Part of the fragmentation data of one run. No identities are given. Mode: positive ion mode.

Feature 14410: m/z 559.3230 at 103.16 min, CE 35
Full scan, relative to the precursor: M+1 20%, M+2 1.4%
541.429:100 501.515:44 540.528:35 509.292:34 527.031:31 513.791:20 425.250:18 531.050:14 549.631:13 527.881:13 311.814:12 491.414:11 339.297:10 428.502:9 435.446:9 407.428:9 217.252:9 450.234:9

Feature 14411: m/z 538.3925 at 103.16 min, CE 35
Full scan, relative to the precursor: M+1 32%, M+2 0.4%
521.452:100 503.493:32 495.348:19 477.470:14 451.351:12 290.997:12 351.419:9 522.355:8 469.115:8 478.448:8 511.201:7 400.356:6 434.506:6 468.410:6 486.578:6 447.176:5 422.413:5 275.336:5

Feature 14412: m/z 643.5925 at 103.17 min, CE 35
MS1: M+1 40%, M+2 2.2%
626.365:100 627.591:72 609.327:58 613.387:41 529.941:34 559.429:30 504.861:28 564.264:25 474.330:23 478.323:21 400.329:19 594.447:19 574.596:17 599.165:17 449.486:17 234.748:17 373.343:16 413.433:16

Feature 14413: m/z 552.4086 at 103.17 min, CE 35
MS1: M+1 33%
534.288:100 535.316:54 485.450:39 475.476:39 503.238:29 331.291:27 457.443:19 233.112:17 359.330:16 486.527:16 243.161:16 387.309:16 293.344:15 377.326:15 303.285:14 458.413:14 307.238:14 289.289:13

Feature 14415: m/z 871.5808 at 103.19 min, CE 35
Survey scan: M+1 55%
593.398:100 533.395:54 592.355:17

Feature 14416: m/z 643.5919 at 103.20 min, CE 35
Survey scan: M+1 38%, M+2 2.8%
625.504:100 431.357:36 594.357:36 626.726:34 497.448:28 430.231:26 585.584:25 562.269:23 283.312:22 634.466:22 613.802:20 353.294:20 280.827:17 565.436:17 618.352:16 495.429:15 297.098:15 583.302:15

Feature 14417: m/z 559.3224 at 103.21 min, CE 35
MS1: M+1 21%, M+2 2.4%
541.441:100 455.292:63 540.525:60 456.364:38 531.407:33 269.055:31 509.404:29 373.186:29 313.295:28 436.475:27 495.424:27 389.324:23 460.685:22 512.386:22 499.447:21 433.124:20 500.710:20 507.983:20

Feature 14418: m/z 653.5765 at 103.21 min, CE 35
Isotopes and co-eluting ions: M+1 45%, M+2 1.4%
383.355:100 384.418:36 401.386:30 369.391:21 389.379:18 636.617:17 201.140:17 215.099:16 355.366:15 229.258:12 187.060:11 371.350:11 219.002:10 400.707:10 191.008:10 406.745:9 635.694:9 402.299:8

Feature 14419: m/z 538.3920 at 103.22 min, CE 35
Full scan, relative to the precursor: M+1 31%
521.470:100 281.275:27 478.453:24 495.400:22 389.735:20 510.503:19 496.538:18 504.516:18 403.287:18 441.062:15 507.585:15 256.046:13 437.160:12 467.752:12 409.460:12 522.287:11 334.974:11 477.464:10

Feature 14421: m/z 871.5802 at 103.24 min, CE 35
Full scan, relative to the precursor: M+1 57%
593.395:100 533.407:52 592.336:16

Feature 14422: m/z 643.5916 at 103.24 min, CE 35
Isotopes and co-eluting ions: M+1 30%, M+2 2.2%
625.255:100 626.655:41 546.908:30 599.234:26 573.006:24 283.276:22 569.504:20 580.523:20 437.885:19 608.060:18 430.465:17 297.371:15 502.503:15 615.763:15 611.523:14 600.488:14 354.301:14 532.198:14

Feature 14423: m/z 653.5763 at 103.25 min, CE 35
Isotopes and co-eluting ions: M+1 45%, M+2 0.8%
383.313:100 384.325:40 401.229:27 201.015:22 389.362:22 355.316:17 341.380:17 215.101:16 635.957:15 369.441:13 219.157:11 333.354:11 373.292:10 406.932:10 205.064:10 371.299:9 191.037:9 229.005:8

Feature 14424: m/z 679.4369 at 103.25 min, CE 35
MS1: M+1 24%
437.365:100 551.575:19 577.480:10 466.475:5 661.507:5 662.507:5 405.458:5 318.285:4 629.498:4 420.370:4 321.264:4 647.531:3

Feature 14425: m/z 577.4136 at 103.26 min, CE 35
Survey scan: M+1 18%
559.576:100 558.573:53 545.294:20 517.349:17 527.180:14 503.484:14 515.680:11 326.405:11 422.421:10 215.115:9 419.742:8 341.068:8 280.084:7 345.247:7 521.048:7 548.501:7 528.347:7 536.098:7

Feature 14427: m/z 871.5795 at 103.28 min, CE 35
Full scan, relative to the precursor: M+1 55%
593.387:100 533.380:54 592.522:24

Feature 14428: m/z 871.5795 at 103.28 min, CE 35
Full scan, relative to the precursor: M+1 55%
593.430:100 533.388:49 594.400:31 592.526:20 534.430:15

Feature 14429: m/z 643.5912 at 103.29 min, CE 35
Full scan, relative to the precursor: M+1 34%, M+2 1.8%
625.319:100 335.400:94 372.031:73 585.571:66 555.405:64 626.443:46 615.043:39 415.074:37 611.448:36 445.377:34 597.493:32 353.305:29 613.910:24 448.397:24 483.141:24 580.283:24 371.351:22 313.289:22

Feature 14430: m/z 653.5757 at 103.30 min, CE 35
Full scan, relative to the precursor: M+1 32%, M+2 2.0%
383.360:100 401.301:34 201.049:28 215.092:23 384.339:23 636.616:20 369.183:20 355.277:19 389.307:16 229.187:13 635.724:10 351.007:9 232.996:9 218.984:9 646.195:7 402.209:7 341.302:7 327.259:7

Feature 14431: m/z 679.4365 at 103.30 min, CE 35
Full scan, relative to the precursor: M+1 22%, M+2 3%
437.422:100 551.632:20 577.435:12 661.319:11 466.465:6 405.397:5 318.254:4 436.344:4 560.496:4 662.407:3 533.385:3 420.405:3 430.461:3

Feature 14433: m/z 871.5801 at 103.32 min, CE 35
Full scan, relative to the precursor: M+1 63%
593.434:100 533.414:48 594.401:28 592.413:16 534.385:15

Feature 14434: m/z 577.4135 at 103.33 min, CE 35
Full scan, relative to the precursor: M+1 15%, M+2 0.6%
397.489:100 415.441:26 559.511:9 517.349:4 545.364:4 527.549:4 558.596:4 501.370:3 335.080:3

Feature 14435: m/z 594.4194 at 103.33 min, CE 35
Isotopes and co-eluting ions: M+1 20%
485.356:100 467.536:22 576.409:21 545.371:20 327.313:11 527.337:10 503.210:9 229.175:8 575.778:7 534.387:7 441.485:7 257.140:6 439.507:6 558.311:6 563.224:5 271.123:5 317.258:5 355.419:5

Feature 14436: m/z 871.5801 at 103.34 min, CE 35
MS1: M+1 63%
594.382:100 593.416:59 534.385:48 533.417:30 595.465:19 592.576:11 535.470:8

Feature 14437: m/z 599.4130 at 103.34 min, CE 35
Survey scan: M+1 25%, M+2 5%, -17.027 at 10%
581.570:100 221.138:58 580.904:43 365.222:24 543.435:23 567.865:21 549.543:20 431.215:20 387.294:19 299.209:18 419.383:18 391.392:18 287.271:17 413.362:13 507.368:12 582.471:12 203.173:12 371.394:11

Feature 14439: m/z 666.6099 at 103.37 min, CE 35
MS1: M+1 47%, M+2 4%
648.686:100 635.294:62 649.781:48 465.459:34 617.504:32 581.494:25 354.403:23 223.881:23 308.236:23 511.450:20 630.183:20 492.851:19 537.506:19 396.483:19 338.214:19 387.028:18 425.067:16 621.523:16

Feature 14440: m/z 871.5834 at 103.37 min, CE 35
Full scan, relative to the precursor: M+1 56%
593.432:100 533.411:50 594.376:30 592.558:21 534.389:15

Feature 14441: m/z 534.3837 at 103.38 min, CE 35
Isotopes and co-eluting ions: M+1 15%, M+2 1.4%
207.132:100 516.493:20 296.336:14 176.083:13 462.459:12 160.983:6

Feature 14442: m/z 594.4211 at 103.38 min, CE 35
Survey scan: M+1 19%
485.423:100 467.443:32 545.342:29 576.397:21 327.328:13 575.706:13 310.378:13 563.378:11 441.388:11 527.456:9 457.534:8 317.309:7 345.398:7 369.432:7 231.129:6 359.367:6 243.144:6 534.473:6

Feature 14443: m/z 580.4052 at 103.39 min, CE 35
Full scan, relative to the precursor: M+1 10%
485.330:100 545.395:49 467.326:31 503.405:21 561.573:15 562.475:15 301.257:13 549.247:7 295.144:7 441.448:6 231.122:6 427.221:6 537.375:6 531.367:6 502.732:5 345.235:5 299.266:5 269.184:5

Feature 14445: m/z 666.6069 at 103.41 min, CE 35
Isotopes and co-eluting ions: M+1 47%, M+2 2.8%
635.152:100 648.552:60 647.631:43 621.423:43 588.951:43 603.743:27 536.460:25 565.321:24 629.763:22 535.454:20 517.864:18 649.711:18 474.531:17 617.987:17 611.249:16 562.768:16 599.212:15 633.578:15

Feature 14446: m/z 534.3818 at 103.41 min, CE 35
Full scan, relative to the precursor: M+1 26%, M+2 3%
207.124:100 176.039:20 516.620:10 160.980:10 475.451:8 462.531:5

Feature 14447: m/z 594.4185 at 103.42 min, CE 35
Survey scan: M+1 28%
485.320:100 467.462:44 545.312:35 575.829:16 576.618:16 527.448:14 563.146:13 503.298:11 457.521:10 441.394:9 439.429:8 327.392:7 233.154:7 369.321:6 243.226:6 359.379:5 317.386:5 357.345:5

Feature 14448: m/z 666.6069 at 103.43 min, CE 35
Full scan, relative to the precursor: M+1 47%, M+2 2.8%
649.442:100 635.576:62 650.519:45 353.377:29 607.523:23 621.331:23 460.933:18 371.361:15 618.738:12 495.534:12 389.414:12 636.595:11 368.820:11 563.352:11 469.560:10 602.809:10 470.375:9 504.333:9

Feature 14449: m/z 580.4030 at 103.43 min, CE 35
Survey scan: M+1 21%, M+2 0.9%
485.417:100 545.452:51 467.477:27 561.500:22 503.248:15 527.068:11 562.369:8 317.214:6 373.210:6 547.337:5 365.227:5 231.228:5 279.275:5 233.138:5 531.253:5 399.459:5 395.220:4 343.266:4

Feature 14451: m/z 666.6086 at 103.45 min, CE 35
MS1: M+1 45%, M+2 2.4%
648.518:100 617.270:73 634.710:35 603.475:32 633.746:29 621.529:26 606.526:19 461.252:17 562.475:12 381.699:10 473.854:10 527.642:10 238.208:10 564.346:10 547.635:10 620.310:9 245.164:9 299.167:9

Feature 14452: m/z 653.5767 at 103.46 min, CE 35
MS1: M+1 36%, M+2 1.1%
383.372:100 635.123:36 401.425:29 389.360:23 355.341:23 200.942:17 333.322:14 215.042:14 406.991:13 635.860:13 369.359:13 327.257:12 271.197:12 603.407:12 621.317:11 229.102:9 204.991:9 219.070:9

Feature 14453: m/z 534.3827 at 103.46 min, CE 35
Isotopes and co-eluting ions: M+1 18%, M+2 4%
207.129:100 462.293:17 516.400:14 176.006:9 503.705:5 489.350:4

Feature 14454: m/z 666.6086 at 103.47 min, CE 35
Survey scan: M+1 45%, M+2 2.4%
649.733:100 635.494:64 622.314:35 439.223:27 358.082:23 465.445:23 379.132:23 647.762:23 491.374:22 618.616:21 650.864:19 620.662:18 460.515:18 544.275:18 505.311:16 648.861:16 464.522:15 600.735:15

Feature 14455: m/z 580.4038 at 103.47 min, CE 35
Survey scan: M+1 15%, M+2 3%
485.456:100 545.337:62 467.473:30 527.391:26 503.364:24 561.489:21 537.572:15 531.422:13 562.597:11 329.358:11 216.905:10 441.423:10 439.504:10 538.413:8 353.750:7 549.540:7 523.345:6 457.426:6

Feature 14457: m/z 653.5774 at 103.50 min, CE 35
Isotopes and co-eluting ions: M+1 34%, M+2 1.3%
383.372:100 401.314:30 635.645:25 201.029:24 215.148:20 634.892:20 389.380:19 355.317:15 621.396:14 333.231:12 218.990:11 341.289:9 271.069:8 327.317:8 636.406:8 521.154:8 603.280:8 229.117:8

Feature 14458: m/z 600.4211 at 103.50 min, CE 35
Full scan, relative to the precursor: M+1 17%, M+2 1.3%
582.431:100 507.504:86 581.493:82 352.341:58 508.530:51 520.395:45 221.200:43 237.098:21 299.367:18 563.580:16 567.576:16 391.456:15 583.484:14 568.495:13 286.314:13 313.218:13 274.278:13 388.268:12

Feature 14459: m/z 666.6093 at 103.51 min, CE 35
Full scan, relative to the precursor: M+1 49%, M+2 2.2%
649.518:100 618.119:24 389.454:19 482.198:14 635.481:14 619.156:13 604.604:13 505.548:12 607.584:12 621.305:12 536.140:11 407.261:11 592.301:11 397.356:11 451.293:11 395.655:10 600.465:10 579.565:10

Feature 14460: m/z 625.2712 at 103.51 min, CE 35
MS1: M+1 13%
538.453:100 607.386:88 581.477:54 565.367:50 537.629:25 521.401:23 373.369:15 606.600:11 566.376:9 391.122:6 593.237:5 575.427:4 580.868:4 477.327:4 503.448:3

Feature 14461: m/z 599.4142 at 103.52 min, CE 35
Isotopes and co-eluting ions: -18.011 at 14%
507.457:100 581.419:96 221.171:40 563.523:13 391.442:11 419.401:10 299.277:9 493.358:9 441.301:8 207.266:7 373.360:7 567.445:6 525.327:6 359.369:5 209.176:5 371.341:5 323.342:5 582.327:5

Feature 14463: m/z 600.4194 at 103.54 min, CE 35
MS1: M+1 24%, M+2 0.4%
508.485:100 582.508:99 507.409:93 520.331:85 581.503:77 352.370:59 221.114:33 237.131:28 377.215:18 299.237:15 325.309:15 585.482:14 441.433:13 391.281:13 287.217:13 286.252:13 233.163:12 563.526:11

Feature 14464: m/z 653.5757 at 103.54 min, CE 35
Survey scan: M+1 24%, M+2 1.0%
383.329:100 401.264:41 634.935:30 201.023:28 333.351:24 635.803:23 215.077:19 389.404:18 355.382:18 603.416:17 371.339:17 520.989:13 369.160:12 341.298:11 219.187:9 327.308:8 272.051:8 232.997:8

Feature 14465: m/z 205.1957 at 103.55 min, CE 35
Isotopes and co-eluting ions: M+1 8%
149.016:100 135.008:37 108.962:23 94.925:18 120.979:15 163.087:11 123.012:9 106.995:6 80.979:4

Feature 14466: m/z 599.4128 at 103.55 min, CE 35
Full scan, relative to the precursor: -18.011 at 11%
507.461:100 581.558:73 221.187:20 563.398:11 391.346:10 580.773:8 377.292:6 567.379:6 209.157:6 281.230:6 415.435:6 233.264:5 493.282:5 223.215:4 401.371:4 207.179:4 237.253:4 441.529:4

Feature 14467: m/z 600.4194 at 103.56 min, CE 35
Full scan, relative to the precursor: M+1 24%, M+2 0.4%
583.548:100 582.641:75 521.426:55 508.534:47 520.332:32 353.365:30 352.199:29 509.460:26 221.104:20 377.465:15 507.809:14 392.318:12 209.049:12 526.825:12 584.261:11 551.313:10 301.354:10 585.439:10

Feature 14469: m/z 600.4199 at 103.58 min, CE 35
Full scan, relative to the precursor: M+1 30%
507.419:100 581.462:83 582.495:74 520.344:47 508.424:41 352.273:39 221.212:39 299.213:19 286.350:14 377.418:13 237.180:13 563.435:12 365.347:9 233.196:9 391.367:8 463.528:8 207.171:7 223.227:7

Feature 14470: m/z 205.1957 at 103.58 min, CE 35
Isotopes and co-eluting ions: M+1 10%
149.020:100 135.046:38 108.959:25 95.041:19 121.028:14 163.038:11 123.061:10 106.942:6 80.946:4

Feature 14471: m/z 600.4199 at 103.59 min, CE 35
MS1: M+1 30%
583.583:100 521.508:56 508.585:49 582.434:47 352.297:42 353.344:29 509.527:28 565.425:19 237.003:18 520.527:17 325.318:16 586.348:12 507.377:12 274.092:10 542.442:10 269.143:9 288.307:9 569.293:9

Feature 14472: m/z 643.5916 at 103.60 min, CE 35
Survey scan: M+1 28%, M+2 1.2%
626.396:100 595.296:36 569.288:35 477.266:29 581.288:23 598.272:20 463.318:19 327.226:18 354.910:17 437.192:16 447.276:15 570.296:15 435.082:14 356.315:14 315.085:13 275.014:13 458.832:13 413.025:13

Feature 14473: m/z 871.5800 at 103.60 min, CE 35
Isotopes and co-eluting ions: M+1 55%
594.431:100 593.539:76 534.432:47 533.376:28 595.468:20 535.422:10 592.508:9

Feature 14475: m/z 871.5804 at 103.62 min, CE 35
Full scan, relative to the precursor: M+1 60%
593.399:100 533.391:57 592.510:24

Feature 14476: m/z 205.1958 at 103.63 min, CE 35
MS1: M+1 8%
149.031:100 135.008:37 108.946:25 94.941:19 120.990:14 163.117:10 122.977:10 107.022:5 80.992:4

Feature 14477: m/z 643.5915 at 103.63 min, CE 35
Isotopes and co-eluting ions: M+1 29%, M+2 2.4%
625.542:100 594.077:92 370.947:77 626.305:42 537.379:37 439.393:36 355.208:30 372.216:25 547.990:25 356.218:23 502.209:23 330.933:20 329.348:19 265.851:19 420.054:18 315.266:17 357.278:17 599.727:17

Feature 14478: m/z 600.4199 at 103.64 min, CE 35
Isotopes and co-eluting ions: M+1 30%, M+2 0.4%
583.404:100 582.390:66 521.388:39 353.369:28 508.534:26 352.196:19 509.385:19 392.379:16 520.341:13 287.281:13 286.172:11 237.206:10 222.248:10 535.435:10 375.247:10 184.053:10 220.219:9 221.194:9

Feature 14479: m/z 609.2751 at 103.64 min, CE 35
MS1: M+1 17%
591.369:100 531.432:28 548.313:14 559.271:13 577.404:8 549.368:7 515.464:5 563.583:3

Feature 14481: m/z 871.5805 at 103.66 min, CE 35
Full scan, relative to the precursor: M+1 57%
593.424:100 533.360:55 592.503:24

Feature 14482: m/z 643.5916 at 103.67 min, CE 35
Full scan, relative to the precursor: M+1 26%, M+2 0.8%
625.576:100 626.439:38 485.541:26 607.470:19 446.137:18 585.385:17 517.220:16 597.812:15 415.466:14 583.356:14 372.023:13 483.992:12 576.387:12 599.594:11 594.464:11 514.698:11 194.145:10 427.443:10

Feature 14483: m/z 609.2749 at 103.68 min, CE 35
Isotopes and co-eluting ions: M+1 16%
591.345:100 531.314:26 559.282:11 548.379:9 577.376:7 549.393:6 515.418:5 563.215:4

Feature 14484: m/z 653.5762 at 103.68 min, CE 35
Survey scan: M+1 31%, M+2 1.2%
383.347:100 401.323:42 636.750:37 384.366:36 215.047:35 369.417:35 389.351:27 201.089:26 333.186:26 636.001:25 355.251:21 645.974:18 371.255:18 229.111:16 622.639:14 219.025:14 313.207:13 402.393:11

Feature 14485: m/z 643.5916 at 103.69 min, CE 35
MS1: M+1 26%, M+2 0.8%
626.584:100 608.303:64 613.559:37 533.762:28 356.954:28 447.287:28 327.215:28 372.086:27 634.886:26 445.679:24 495.170:24 586.934:23 559.482:23 309.302:23 283.117:23 514.214:22 616.828:21 193.202:20

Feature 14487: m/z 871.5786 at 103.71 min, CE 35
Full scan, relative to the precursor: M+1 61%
593.408:100 533.368:55 592.373:19

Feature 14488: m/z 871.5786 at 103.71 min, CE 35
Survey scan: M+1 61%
593.428:100 533.392:48 594.384:31 592.554:19 534.380:14

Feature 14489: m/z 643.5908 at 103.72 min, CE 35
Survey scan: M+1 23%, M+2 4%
625.513:100 335.141:47 372.035:34 594.390:24 481.328:20 583.446:20 569.351:16 626.426:16 611.497:15 580.090:14 381.144:14 433.358:13 597.545:13 370.943:12 425.423:12 445.908:11 377.143:11 451.362:10

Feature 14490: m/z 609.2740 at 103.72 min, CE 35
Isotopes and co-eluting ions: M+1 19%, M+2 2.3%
591.325:100 531.363:24 559.317:12 548.381:9 577.328:8 549.447:8 563.437:5 515.417:4

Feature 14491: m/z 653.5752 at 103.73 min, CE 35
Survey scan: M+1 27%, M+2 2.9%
383.340:100 384.270:39 201.072:30 389.255:27 636.608:27 355.348:26 401.290:24 635.767:18 402.316:16 623.405:15 333.372:15 369.339:11 371.314:11 232.915:11 605.509:10 341.368:9 576.587:9 219.070:8

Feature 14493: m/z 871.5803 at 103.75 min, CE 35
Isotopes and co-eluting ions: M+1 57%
593.415:100 533.383:52 594.402:31 592.554:20 534.476:17

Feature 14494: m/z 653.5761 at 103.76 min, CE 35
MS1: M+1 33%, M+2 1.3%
383.351:100 401.388:31 384.422:28 636.726:27 333.272:22 355.247:21 215.123:18 200.997:17 622.438:14 205.031:13 369.282:11 219.027:11 233.060:10 389.303:7 229.168:7 351.322:6 387.451:6 271.092:6

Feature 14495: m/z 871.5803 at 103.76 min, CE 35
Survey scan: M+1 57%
594.412:100 593.523:85 534.403:52 533.426:32 595.354:22 592.551:11 535.469:10

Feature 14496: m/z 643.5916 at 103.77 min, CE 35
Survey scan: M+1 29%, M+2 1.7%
626.553:100 595.079:33 608.708:22 371.141:17 627.354:16 577.124:14 358.962:12 583.339:12 563.351:12 590.431:10 582.172:9 447.075:9 518.708:9 612.754:8 491.417:8 327.060:7 556.572:7 505.499:7

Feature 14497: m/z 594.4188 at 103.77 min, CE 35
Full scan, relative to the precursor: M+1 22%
485.292:100 467.369:62 576.192:51 575.578:29 534.395:29 439.409:26 576.817:24 327.374:23 503.426:23 457.435:20 563.046:18 341.301:15 545.364:15 297.291:12 229.189:11 313.167:10 299.242:10 245.279:9

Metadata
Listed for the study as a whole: Petroselinum crispum, blank sample
Mass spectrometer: LTQ-FT (Thermo Fisher Scientific)
Sample: organism: Petroselinum crispum; cultivar: Paramount; tissue: root; treatment: cultivation shelf grown, 34S labeled
Project: LC-MS analysis of parsley
